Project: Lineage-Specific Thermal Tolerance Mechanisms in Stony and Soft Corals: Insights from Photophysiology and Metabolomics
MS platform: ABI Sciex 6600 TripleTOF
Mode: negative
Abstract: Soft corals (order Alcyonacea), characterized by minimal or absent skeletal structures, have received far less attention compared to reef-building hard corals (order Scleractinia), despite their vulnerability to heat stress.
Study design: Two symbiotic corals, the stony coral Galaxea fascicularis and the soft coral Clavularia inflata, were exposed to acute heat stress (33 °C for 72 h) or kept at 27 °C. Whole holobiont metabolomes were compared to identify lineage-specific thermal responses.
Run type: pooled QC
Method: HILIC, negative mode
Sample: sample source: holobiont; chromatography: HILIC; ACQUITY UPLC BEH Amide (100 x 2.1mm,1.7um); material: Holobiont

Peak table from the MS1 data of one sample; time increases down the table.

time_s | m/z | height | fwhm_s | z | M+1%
54 | 299.088 | 3.8e4 | 8 | 1 | 14
54 | 495.214 | 3.7e4 | 3 | 1 | 25
54 | 493.214 | 2.2e4 | 4 | - | -
54 | 592.209 | 2.0e4 | 11 | - | -
54 | 363.016 | 1.6e4 | 3 | - | -
54 | 875.537 | 1.4e4 | 10 | - | -
54 | 381.264 | 1.3e4 | 5 | - | -
54 | 293.175 | 1.3e4 | 4 | - | -
54 | 844.485 | 1.2e4 | 10 | - | -
54 | 243.765 | 9.8e3 | 8 | - | -
54 | 411.979 | 6.5e3 | 3 | - | -
54 | 824.508 | 6.2e3 | 9 | - | -
54 | 449.267 | 6.2e3 | 3 | - | -
54 | 160.842 | 3.8e3 | 8 | - | -
54 | 305.139 | 3.3e3 | 6 | - | -
54 | 397.294 | 3.1e4 | 4 | 1 | 18
54 | 876.536 | 2.8e4 | 12 | - | -
54 | 283.995 | 1.5e4 | 8 | - | -
54 | 338.055 | 1.4e4 | 12 | - | -
54 | 368.133 | 1.4e4 | 3 | - | -
54 | 463.035 | 9.1e3 | 6 | - | -
54 | 182.824 | 8.4e3 | 10 | - | -
54 | 872.513 | 8.2e3 | 10 | 1 | 51
54 | 375.229 | 8.1e3 | 4 | - | -
54 | 174.067 | 6.3e3 | 8 | - | -
54 | 384.037 | 5.8e3 | 7 | - | -
54 | 378.130 | 4.9e3 | 6 | - | -
54 | 80.666 | 4.3e3 | 11 | - | -
54 | 408.806 | 3.8e3 | 6 | - | -
54 | 989.481 | 3.8e3 | 7 | - | -
54 | 265.967 | 3.6e3 | 4 | - | -
54 | 379.244 | 3.4e3 | 3 | - | -
54 | 184.822 | 3.3e3 | 8 | - | -
54 | 255.064 | 3.2e3 | 6 | - | -
54 | 617.233 | 2.9e3 | 7 | - | -
55 | 180.841 | 2.0e4 | 11 | - | -
55 | 339.118 | 1.8e4 | 5 | - | -
55 | 417.145 | 1.1e4 | 3 | - | -
55 | 193.097 | 8.8e3 | 8 | - | -
55 | 465.035 | 7.7e3 | 11 | - | -
55 | 351.082 | 7.7e3 | 8 | - | -
55 | 238.753 | 5.8e3 | 9 | - | -
55 | 701.196 | 5.6e3 | 13 | - | -
55 | 240.750 | 5.1e3 | 8 | - | -
55 | 171.138 | 4.9e3 | 4 | - | -
55 | 78.675 | 4.5e3 | 11 | - | -
55 | 309.106 | 4.1e3 | 3 | - | -
55 | 293.139 | 3.4e3 | 7 | - | -
55 | 255.061 | 2.9e3 | 9 | - | -
55 | 239.970 | 2.1e4 | 5 | - | -
55 | 237.972 | 2.0e4 | 6 | - | -
55 | 365.099 | 1.7e4 | 6 | 1 | 21
55 | 415.145 | 1.4e4 | 4 | - | -
55 | 273.221 | 1.1e4 | 3 | - | -
55 | 845.491 | 9.2e3 | 6 | - | -
55 | 230.006 | 6.6e3 | 10 | - | -
55 | 493.158 | 6.5e3 | 4 | - | -
55 | 474.137 | 6.5e3 | 4 | - | -
55 | 399.275 | 4.6e3 | 3 | - | -
55 | 597.131 | 4.3e3 | 5 | - | -
55 | 378.229 | 4.2e3 | 4 | - | -
55 | 413.131 | 4.2e3 | 6 | - | -
55 | 244.083 | 3.6e3 | 8 | - | -
55 | 216.015 | 2.9e3 | 4 | - | -
55 | 183.102 | 2.8e3 | 3 | - | -
56 | 418.186 | 1.3e4 | 9 | - | -
56 | 411.237 | 1.2e4 | 4 | - | -
56 | 937.515 | 9.8e3 | 6 | 1 | 67
56 | 271.206 | 9.3e3 | 6 | - | -
56 | 231.000 | 7.3e3 | 8 | - | -
56 | 649.230 | 6.1e3 | 10 | - | -
56 | 364.052 | 4.1e3 | 4 | - | -
56 | 362.050 | 3.8e3 | 4 | - | -
56 | 619.231 | 3.5e3 | 4 | - | -
56 | 251.970 | 2.9e3 | 3 | - | -
57 | 874.529 | 2.1e4 | 11 | - | -
57 | 267.195 | 7.2e3 | 5 | - | -
57 | 262.059 | 6.0e3 | 5 | - | -
57 | 345.084 | 5.8e3 | 18 | - | -
57 | 348.187 | 5.2e3 | 8 | - | -
57 | 291.098 | 5.1e3 | 4 | - | -
57 | 297.243 | 4.5e3 | 3 | - | -
57 | 274.090 | 3.7e3 | 5 | - | -
57 | 269.127 | 3.6e3 | 9 | - | -
57 | 432.053 | 3.1e3 | 4 | - | -
57 | 441.080 | 3.1e3 | 3 | - | -
57 | 512.135 | 2.9e3 | 3 | - | -
57 | 411.140 | 3.9e4 | 8 | 1 | 17
57 | 479.047 | 3.1e4 | 10 | 1 | 18
57 | 178.843 | 1.9e4 | 11 | - | -
57 | 419.255 | 1.8e4 | 6 | - | -
57 | 297.171 | 1.5e4 | 4 | - | -
57 | 447.117 | 1.0e4 | 6 | - | -
57 | 295.227 | 9.5e3 | 6 | - | -
57 | 213.051 | 9.4e3 | 5 | - | -
57 | 838.484 | 7.8e3 | 12 | - | -
57 | 299.259 | 6.7e3 | 3 | - | -
57 | 231.077 | 6.4e3 | 5 | - | -
57 | 887.495 | 5.4e3 | 5 | - | -
57 | 843.499 | 5.1e3 | 4 | - | -
